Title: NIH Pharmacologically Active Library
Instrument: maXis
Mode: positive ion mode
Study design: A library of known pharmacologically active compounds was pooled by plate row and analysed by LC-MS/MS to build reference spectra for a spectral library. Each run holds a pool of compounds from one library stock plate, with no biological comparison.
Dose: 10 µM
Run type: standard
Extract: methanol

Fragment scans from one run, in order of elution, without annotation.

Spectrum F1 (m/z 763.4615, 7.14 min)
211.147:20.0; 270.145:17.7; 278.853:20.9; 385.937:21.4;
430.266:29.1; 439.198:30.0; 447.269:20.9; 578.727:19.1;
685.434:100.0; 686.432:40.0

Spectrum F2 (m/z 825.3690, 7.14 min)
125.964:18.3; 158.162:20.8; 161.105:30.8; 318.131:20.1;
394.670:20.1; 399.244:19.4; 685.432:100.0; 686.441:52.7;
703.448:17.9; 823.506:18.6

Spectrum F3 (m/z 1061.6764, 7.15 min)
125.881:3.7; 156.133:4.7; 213.205:3.8; 243.067:4.9;
399.210:100.0; 399.266:4.3; 400.212:26.0; 401.203:13.2;
685.427:6.7; 686.434:5.2

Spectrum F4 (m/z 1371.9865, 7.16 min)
495.263:47.0; 551.326:47.0; 552.338:28.0; 607.382:34.1;
608.395:28.7; 663.448:100.0; 664.462:52.4; 685.441:14.9;
708.500:30.8; 709.385:22.0

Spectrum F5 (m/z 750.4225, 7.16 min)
685.434:100.0; 691.422:25.1; 693.294:14.5; 693.349:20.8;
695.350:20.8; 709.377:68.8; 710.381:35.5; 711.381:20.1;
712.388:30.3; 720.388:13.1

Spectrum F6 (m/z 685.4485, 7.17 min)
685.434:100.0

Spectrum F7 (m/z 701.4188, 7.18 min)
147.130:57.9; 183.049:44.2; 226.953:43.2; 305.201:50.5;
422.874:41.1; 458.267:52.6; 682.204:55.8; 682.428:100.0;
692.416:61.0; 701.410:81.1

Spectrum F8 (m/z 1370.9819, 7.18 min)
495.257:52.8; 496.255:21.7; 551.329:48.2; 552.331:23.7;
607.387:63.5; 608.383:29.9; 663.447:100.0; 664.453:48.5;
665.457:21.9; 708.505:52.3

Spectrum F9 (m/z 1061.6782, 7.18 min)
307.061:33.0; 358.307:52.1; 398.217:36.2; 399.212:100.0;
399.294:61.7; 399.385:37.2; 400.210:31.4; 400.277:35.1;
401.205:34.6; 686.444:30.3

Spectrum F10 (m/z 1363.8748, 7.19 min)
129.989:12.5; 367.867:13.6; 460.852:12.5; 521.787:16.3;
607.394:23.2; 663.449:19.5; 668.936:13.3; 701.408:100.0;
702.401:37.1; 703.409:16.8

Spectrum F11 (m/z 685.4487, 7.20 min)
385.146:73.0; 441.207:77.4; 497.273:100.0; 498.273:75.5

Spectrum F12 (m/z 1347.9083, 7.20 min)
685.434:100.0; 686.437:38.6; 687.440:10.4

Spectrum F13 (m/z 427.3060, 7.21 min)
149.123:20.5; 155.974:20.0; 156.168:18.6; 172.042:21.4;
185.120:20.0; 272.137:23.6; 313.201:25.0; 365.112:22.7;
424.270:18.6; 427.303:100.0

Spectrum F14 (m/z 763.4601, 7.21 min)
158.996:23.3; 217.102:20.6; 253.877:26.5; 430.263:24.2;
431.268:23.8; 453.185:20.2; 685.428:100.0; 686.431:40.8;
686.439:62.8; 687.443:26.5

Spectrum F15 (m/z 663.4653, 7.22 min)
327.077:23.2; 383.141:56.6; 384.140:13.2; 439.202:78.0;
440.205:24.3; 495.265:100.0; 496.269:35.5; 551.328:67.3;
552.327:22.9; 607.390:14.7

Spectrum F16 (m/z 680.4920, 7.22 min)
383.140:47.4; 439.200:68.4; 440.203:21.0; 495.263:98.7;
496.269:31.6; 551.328:100.0; 552.333:27.3; 607.391:70.2;
608.386:27.5; 663.457:16.7

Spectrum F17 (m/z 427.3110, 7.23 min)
125.023:78.0; 147.113:76.0; 155.962:96.0; 169.940:80.0;
212.099:80.0; 224.853:84.0; 268.267:100.0; 311.289:98.0;
315.163:92.0; 419.296:84.0

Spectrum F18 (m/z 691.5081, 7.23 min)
409.246:19.6; 495.268:30.4; 509.315:18.8; 551.330:23.8;
608.404:21.5; 686.417:23.8; 687.438:61.1; 688.436:100.0;
689.454:60.8; 689.955:19.6

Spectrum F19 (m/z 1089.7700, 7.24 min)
158.961:32.7; 355.171:27.7; 393.240:27.2; 425.279:42.1;
426.362:31.7; 427.304:100.0; 428.301:57.4; 435.391:29.2;
685.440:39.1; 686.433:39.6

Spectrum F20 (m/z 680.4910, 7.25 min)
327.077:18.3; 383.139:22.3; 439.204:71.5; 440.206:21.6;
495.265:100.0; 496.268:21.5; 551.327:69.3; 552.329:30.6;
607.389:58.6; 608.390:23.0

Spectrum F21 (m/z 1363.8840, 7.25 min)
258.106:11.7; 362.770:11.1; 548.252:11.1; 551.319:26.6;
607.391:12.1; 663.453:18.8; 701.407:100.0; 702.420:24.6;
703.408:12.7; 708.551:11.7

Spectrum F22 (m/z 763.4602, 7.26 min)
345.142:25.1; 381.100:18.9; 431.273:23.2; 488.287:20.1;
515.826:18.9; 525.572:18.9; 608.388:25.5; 685.432:100.0;
686.425:39.4; 725.375:24.7

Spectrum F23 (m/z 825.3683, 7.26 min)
146.099:22.1; 161.107:36.5; 162.130:37.5; 164.093:25.0;
165.133:22.1; 685.433:100.0; 685.500:25.0; 686.443:83.6;
822.552:23.6; 823.544:33.6

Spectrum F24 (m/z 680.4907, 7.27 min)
383.143:20.7; 439.202:50.5; 440.200:18.1; 495.266:100.0;
496.267:28.6; 551.328:68.6; 552.329:24.2; 607.392:37.5;
608.392:21.0; 664.452:14.7

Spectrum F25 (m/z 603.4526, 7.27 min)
129.985:14.7; 148.963:17.8; 174.066:16.2; 190.912:15.8;
379.971:15.4; 408.345:14.7; 419.142:18.5; 481.306:14.7;
562.425:15.4; 603.444:100.0

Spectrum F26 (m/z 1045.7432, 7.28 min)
383.276:100.0; 384.286:24.4; 385.290:26.2; 495.262:30.3;
551.326:34.6; 607.384:24.6; 607.395:37.3; 608.397:21.8;
663.449:35.8; 685.437:27.8

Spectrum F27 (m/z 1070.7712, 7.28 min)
221.173:16.7; 222.182:11.0; 250.177:38.8; 266.169:14.3;
362.293:10.9; 406.289:14.3; 406.373:11.5; 685.432:100.0;
686.438:58.9; 687.446:16.4

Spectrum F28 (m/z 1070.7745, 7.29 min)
220.166:14.0; 248.162:11.2; 250.175:58.7; 266.173:15.9;
358.302:10.1; 406.297:11.2; 406.390:9.1; 685.432:100.0;
686.437:28.4; 687.440:10.6

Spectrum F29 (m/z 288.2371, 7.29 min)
163.928:11.2; 174.091:15.0; 223.197:10.5; 226.037:12.0;
245.173:22.7; 258.185:17.7; 263.148:17.2; 272.200:100.0;
273.211:40.4; 274.211:26.9

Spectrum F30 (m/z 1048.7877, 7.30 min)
383.276:100.0; 384.285:43.2; 495.265:78.2; 496.269:40.8;
551.327:89.3; 552.344:39.8; 607.394:78.7; 663.455:68.0;
685.438:77.2; 686.443:52.4

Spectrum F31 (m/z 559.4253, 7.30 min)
109.101:28.9; 123.116:31.5; 124.054:24.5; 129.928:26.4;
226.040:32.1; 247.046:26.4; 301.212:100.0; 359.065:27.0;
469.309:26.4; 519.327:28.9

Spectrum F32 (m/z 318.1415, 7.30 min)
114.010:75.9; 120.085:39.4; 124.074:35.8; 141.021:100.0;
143.022:36.5; 143.089:32.8; 145.069:41.6; 158.102:43.8;
161.099:64.3; 191.997:40.9

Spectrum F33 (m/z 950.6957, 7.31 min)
286.129:9.0; 287.237:10.4; 288.233:100.0; 289.233:21.9;
290.175:12.6; 345.424:9.0; 607.402:11.9; 685.424:28.7;
686.432:21.2; 686.451:14.3

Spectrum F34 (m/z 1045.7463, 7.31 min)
206.765:14.6; 383.276:100.0; 384.269:18.8; 495.262:30.0;
551.327:19.1; 552.328:17.1; 607.394:15.1; 663.458:29.4;
685.442:32.4; 686.430:21.8

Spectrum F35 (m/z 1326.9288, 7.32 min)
439.202:15.0; 495.265:93.8; 496.268:33.0; 551.327:82.1;
552.331:30.9; 607.390:84.4; 608.392:37.7; 663.451:100.0;
664.457:46.5; 665.463:14.9

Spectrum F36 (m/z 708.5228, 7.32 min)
383.144:34.7; 439.206:62.3; 440.203:22.7; 495.265:100.0;
496.269:42.9; 551.333:71.1; 553.366:21.5; 607.389:69.9;
608.394:28.8; 663.458:61.3

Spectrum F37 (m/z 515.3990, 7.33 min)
109.068:14.9; 188.150:13.5; 239.239:14.9; 257.249:13.8;
286.300:15.8; 306.232:12.9; 329.202:12.9; 389.969:15.8;
399.199:14.3; 515.392:100.0

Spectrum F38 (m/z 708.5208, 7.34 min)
327.082:30.9; 383.141:39.5; 439.206:79.7; 495.265:86.4;
496.262:46.5; 551.322:100.0; 552.323:49.5; 607.388:55.8;
608.391:63.8; 705.491:46.9

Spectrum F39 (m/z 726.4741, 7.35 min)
685.434:100.0; 686.439:50.5; 687.438:12.4

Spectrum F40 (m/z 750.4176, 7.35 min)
271.102:10.3; 685.436:43.0; 687.455:11.0; 693.345:27.1;
694.358:11.0; 695.361:17.5; 709.380:100.0; 710.383:43.2;
711.373:45.1; 712.377:15.4

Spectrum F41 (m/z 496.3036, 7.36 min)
90.979:67.7; 119.004:96.8; 119.091:69.3; 139.058:82.3;
160.153:79.0; 270.285:74.2; 304.198:67.7; 326.172:100.0;
341.197:71.0; 413.906:80.6

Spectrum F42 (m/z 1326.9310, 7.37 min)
439.201:24.4; 495.264:100.0; 496.267:29.8; 497.266:23.3;
551.330:97.5; 552.332:31.0; 607.389:76.8; 608.388:27.9;
663.452:92.1; 664.456:51.0

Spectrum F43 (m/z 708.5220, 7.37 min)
383.133:42.4; 439.204:74.5; 440.192:25.2; 495.264:77.1;
496.272:32.8; 551.330:100.0; 552.337:54.6; 607.381:39.4;
608.398:22.5; 706.480:17.6

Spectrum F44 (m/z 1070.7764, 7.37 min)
221.173:17.2; 222.189:4.5; 236.156:5.9; 250.180:25.0;
251.184:6.6; 266.178:12.9; 362.297:5.7; 685.434:100.0;
686.440:33.9; 687.441:12.5

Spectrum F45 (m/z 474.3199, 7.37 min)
147.114:18.8; 152.057:17.4; 177.120:17.4; 250.064:64.5;
306.125:71.1; 362.189:100.0; 406.260:18.5; 419.252:17.4;
471.354:33.9; 472.366:26.5

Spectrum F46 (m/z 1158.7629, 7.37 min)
387.758:7.7; 495.254:12.7; 496.031:9.1; 496.293:100.0;
497.297:33.9; 499.175:8.4; 685.438:78.0; 685.527:7.9;
686.439:26.2; 687.443:12.6

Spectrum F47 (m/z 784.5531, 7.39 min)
113.948:9.5; 122.097:100.0; 123.097:24.0; 124.085:12.7;
439.208:11.0; 495.257:12.2; 551.327:9.1; 607.385:15.3;
685.475:9.3; 686.426:12.1

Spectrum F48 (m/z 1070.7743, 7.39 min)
221.182:17.8; 237.166:9.3; 250.176:32.4; 266.174:8.3;
352.805:8.8; 405.206:8.8; 413.297:10.9; 685.434:100.0;
686.435:65.1; 687.431:12.7

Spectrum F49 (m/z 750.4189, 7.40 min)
653.332:14.5; 685.435:48.5; 686.424:33.3; 693.350:36.5;
695.253:13.5; 695.348:31.7; 709.380:100.0; 710.383:50.7;
711.381:54.5; 712.387:29.2

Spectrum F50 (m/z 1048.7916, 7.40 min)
383.222:22.7; 383.311:100.0; 384.320:26.6; 385.308:12.0;
495.262:21.9; 551.328:15.7; 663.442:9.7; 664.458:10.9;
685.431:32.1; 687.432:15.0

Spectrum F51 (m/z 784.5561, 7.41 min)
107.078:8.5; 120.068:8.9; 122.098:100.0; 123.093:42.5;
124.089:12.4; 285.086:8.4; 495.263:14.6; 551.326:9.0;
607.395:8.5; 608.393:8.4

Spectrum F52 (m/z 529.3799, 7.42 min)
148.971:78.0; 165.033:67.8; 175.074:72.9; 177.118:100.0;
186.888:66.1; 190.236:88.1; 219.181:69.5; 239.839:94.9;
375.233:79.6; 484.350:67.8

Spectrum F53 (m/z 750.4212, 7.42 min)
489.187:17.6; 685.440:90.7; 686.431:25.4; 686.445:17.1;
693.328:20.7; 695.340:32.9; 709.379:100.0; 710.385:49.8;
711.381:85.8; 712.397:38.5

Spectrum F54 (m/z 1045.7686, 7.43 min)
383.220:64.0; 383.270:44.7; 383.311:100.0; 385.237:35.6;
495.275:83.0; 685.421:95.7; 686.434:46.6; 691.417:36.0;
691.899:33.2; 692.414:56.9

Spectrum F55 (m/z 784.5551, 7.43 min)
122.098:100.0; 123.094:10.7; 124.087:19.2; 383.126:3.4;
439.201:7.8; 495.264:11.1; 551.326:7.3; 607.399:4.8;
685.442:11.3; 686.428:7.7

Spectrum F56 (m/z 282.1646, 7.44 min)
134.048:59.3; 134.164:48.3; 150.027:57.1; 155.066:59.3;
170.089:100.0; 196.069:86.8; 197.094:60.4; 212.140:61.5;
222.114:63.7; 223.129:71.4

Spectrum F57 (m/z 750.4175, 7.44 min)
317.061:15.0; 662.483:12.9; 685.440:55.8; 686.435:27.9;
693.355:14.0; 695.345:16.8; 709.384:100.0; 710.385:50.6;
711.377:70.7; 712.380:20.2

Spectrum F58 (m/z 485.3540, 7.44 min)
105.051:100.0; 133.080:76.5; 175.108:78.5; 211.778:94.1;
320.789:96.1; 321.699:64.7; 416.384:84.3; 419.220:68.6;
439.192:66.7; 483.716:74.5

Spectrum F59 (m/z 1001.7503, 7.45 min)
339.288:100.0; 340.292:33.3; 342.155:20.8; 439.203:20.5;
495.271:49.3; 551.340:16.7; 608.399:24.4; 664.463:22.7;
685.432:69.1; 686.441:19.3

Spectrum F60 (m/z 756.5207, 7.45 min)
94.065:83.5; 224.016:26.2; 592.381:24.5; 666.572:25.3;
685.436:100.0; 686.434:72.6; 687.441:27.4; 696.366:30.4;
712.376:36.7; 712.388:40.9
